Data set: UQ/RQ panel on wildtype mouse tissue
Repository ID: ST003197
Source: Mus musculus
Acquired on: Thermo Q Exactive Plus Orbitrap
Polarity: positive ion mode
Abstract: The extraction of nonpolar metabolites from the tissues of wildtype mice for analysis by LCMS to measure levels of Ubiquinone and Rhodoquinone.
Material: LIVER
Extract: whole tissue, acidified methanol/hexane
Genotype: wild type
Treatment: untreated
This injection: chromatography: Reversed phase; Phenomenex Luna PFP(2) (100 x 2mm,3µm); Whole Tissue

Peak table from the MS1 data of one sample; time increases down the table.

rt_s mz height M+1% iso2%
585 644.495 1.7e4 - -
585 641.358 2.5e4 - -
585 899.933 3.4e4 - -
585 774.023 1.7e4 - -
585 751.518 4.2e4 - -
586 786.002 5.1e4 - -
586 736.587 2.0e4 - -
586 755.553 1.8e4 - -
586 846.954 4.2e4 - -
586 823.955 4.0e4 - -
586 835.935 5.1e4 - -
586 960.354 4.1e4 - -
586 836.960 3.9e4 - -
586 889.442 3.8e4 - -
586 873.469 3.5e4 - -
586 824.962 5.0e4 - -
586 892.461 5.0e4 - -
586 853.956 4.8e4 - -
586 969.383 4.0e4 - -
586 880.959 3.1e4 - -
586 744.451 1.9e4 - -
586 614.639 1.8e4 - -
586 718.538 4.0e4 - -
586 844.984 2.8e4 - -
586 717.526 2.4e4 - -
586 915.450 4.6e4 - -
586 848.963 4.6e4 - -
586 813.995 4.2e4 - -
586 689.560 3.9e4 - -
586 827.466 3.6e4 - -
586 842.957 3.8e4 126 -
586 918.443 3.7e4 - -
586 907.450 3.1e4 - -
586 724.524 2.8e4 - -
586 688.492 2.2e4 - -
587 944.473 3.6e4 - -
587 832.966 3.4e4 - -
587 802.013 3.4e4 - -
587 920.373 3.2e4 - -
587 901.487 3.2e4 - -
587 764.979 4.6e4 - -
587 851.952 3.5e4 - -
587 815.690 3.3e4 90 -
587 872.464 3.8e4 - -
587 761.452 3.4e4 - -
587 702.526 2.3e4 - -
587 669.414 1.7e4 - -
587 836.936 3.8e4 - -
587 921.387 3.4e4 - -
587 941.476 3.0e4 - -
587 817.439 2.4e4 - -
587 869.943 2.1e4 - -
587 816.540 3.4e4 - -
587 803.997 3.5e4 - -
587 743.541 2.9e4 - -
587 950.318 3.0e4 - -
588 943.408 3.6e4 - -
588 756.900 2.2e4 - -
588 795.578 2.1e4 - -
588 690.557 1.9e4 - -
588 942.462 3.2e4 - -
588 652.532 3.1e4 - -
588 898.468 3.1e4 - -
588 862.418 4.3e4 - -
588 778.547 3.8e4 - -
588 949.324 3.3e4 - -
588 778.564 3.8e4 - -
588 905.448 3.0e4 - -
588 837.423 2.9e4 - -
588 816.549 2.8e4 - -
588 770.420 2.6e4 - -
588 931.455 2.4e4 - -
588 942.481 4.1e4 - -
588 855.936 2.7e4 - -
588 967.459 2.6e4 - -
588 815.019 2.3e4 - -
588 949.296 4.4e4 - -
588 879.404 2.9e4 - -
588 951.318 2.6e4 - -
588 842.944 1.9e4 - -
588 878.417 3.9e4 - -
588 844.446 3.7e4 - -
588 605.548 2.9e4 - -
588 830.559 2.1e4 - -
588 889.431 2.1e4 - -
588 769.422 1.7e4 - -
589 889.572 2.7e4 - -
589 912.445 2.5e4 - -
589 872.463 2.3e4 - -
589 853.952 1.7e4 - -
589 983.279 4.4e4 - -
589 790.234 3.2e4 - -
589 796.589 3.2e4 - -
589 899.466 3.0e4 - -
589 847.949 2.7e4 - -
589 835.939 1.8e4 - -
589 773.592 1.8e4 - -
589 948.301 4.7e4 - -
589 828.440 2.7e4 - -
589 986.296 2.5e4 - -
